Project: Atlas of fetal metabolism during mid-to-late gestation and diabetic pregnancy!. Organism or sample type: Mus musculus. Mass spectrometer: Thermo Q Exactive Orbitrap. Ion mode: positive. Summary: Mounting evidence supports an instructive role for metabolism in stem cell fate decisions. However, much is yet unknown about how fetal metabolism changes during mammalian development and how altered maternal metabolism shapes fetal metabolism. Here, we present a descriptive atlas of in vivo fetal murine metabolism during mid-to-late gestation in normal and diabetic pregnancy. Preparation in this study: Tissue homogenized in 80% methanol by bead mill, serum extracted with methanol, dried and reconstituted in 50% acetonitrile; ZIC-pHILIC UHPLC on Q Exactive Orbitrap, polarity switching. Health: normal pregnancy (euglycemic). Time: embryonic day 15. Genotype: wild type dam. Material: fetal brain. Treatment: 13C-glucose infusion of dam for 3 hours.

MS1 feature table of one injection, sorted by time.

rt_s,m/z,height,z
624,187.096,8.4e3,-
624,166.050,7.2e3,-
627,248.076,1.3e5,-
627,142.938,9.5e4,-
627,176.961,3.4e4,-
627,198.943,2.8e4,-
627,260.001,2.7e4,-
627,244.023,2.4e4,-
627,193.988,1.9e4,-
627,164.920,1.7e4,-
627,224.978,1.2e4,-
627,202.997,1.2e4,-
627,316.951,1.0e4,-
631,137.983,5.1e4,-
631,252.977,3.2e4,-
631,212.078,2.8e4,-
631,257.932,2.5e4,-
631,248.021,2.3e4,-
631,262.888,2.1e4,-
631,183.965,1.8e4,-
631,158.912,1.6e4,-
631,397.102,1.5e4,-
631,290.072,1.1e4,-
634,621.939,2.4e4,-
634,264.053,1.5e4,-
634,541.981,1.2e4,-
634,152.056,9.1e3,-
634,204.086,9.0e3,-
634,447.040,8.1e3,-
638,484.975,1.7e5,1
638,506.958,1.3e5,1
638,547.971,8.8e4,1
638,212.105,7.9e4,-
638,523.971,6.6e4,1
638,466.013,5.0e4,-
638,250.038,3.2e4,1
638,506.943,2.9e4,1
638,189.090,2.5e4,-
638,563.948,2.3e4,-
638,528.941,2.3e4,-
638,564.998,2.0e4,-
638,561.968,1.6e4,-
638,175.024,1.6e4,-
638,189.168,1.5e4,-
638,524.955,1.4e4,-
638,522.932,1.3e4,-
638,626.905,1.2e4,-
638,569.952,1.1e4,-
638,314.170,1.0e4,-
638,566.923,9.4e3,-
638,560.007,8.2e3,-
638,97.028,7.5e3,-
638,180.102,7.1e3,-
638,200.128,7.0e3,-
638,220.133,5.8e3,-
638,249.196,5.1e3,-
641,211.064,1.5e5,-
641,212.069,1.4e5,-
641,212.064,9.4e4,-
641,268.066,6.2e4,-
641,213.071,5.1e4,-
641,296.097,3.8e4,-
641,193.034,3.7e4,-
641,212.051,3.6e4,-
641,269.069,2.6e4,-
641,270.073,2.6e4,-
641,214.074,2.5e4,-
641,299.063,2.2e4,-
641,147.029,1.9e4,-
641,297.101,1.6e4,-
641,190.157,1.4e4,-
641,195.041,1.4e4,-
641,254.161,1.1e4,-
641,205.129,7.9e3,-
641,233.149,7.1e3,-
645,230.990,1.0e5,-
645,218.026,8.3e4,-
645,264.071,6.3e4,-
645,297.056,5.4e4,-
645,232.997,3.8e4,-
645,236.998,3.5e4,-
645,231.993,3.0e4,-
645,219.030,2.8e4,-
645,256.030,2.5e4,-
645,298.059,2.4e4,-
645,224.076,2.3e4,-
645,189.130,2.1e4,-
645,286.053,2.1e4,-
645,238.092,2.0e4,-
645,608.090,1.6e4,-
645,234.000,1.3e4,-
645,189.153,1.2e4,-
645,274.040,1.1e4,-
645,313.034,8.9e3,-
645,239.095,6.9e3,-
645,226.180,6.0e3,-
648,606.083,4.3e4,1
648,175.144,2.8e4,-
648,609.093,1.6e4,-
648,278.012,1.5e4,-
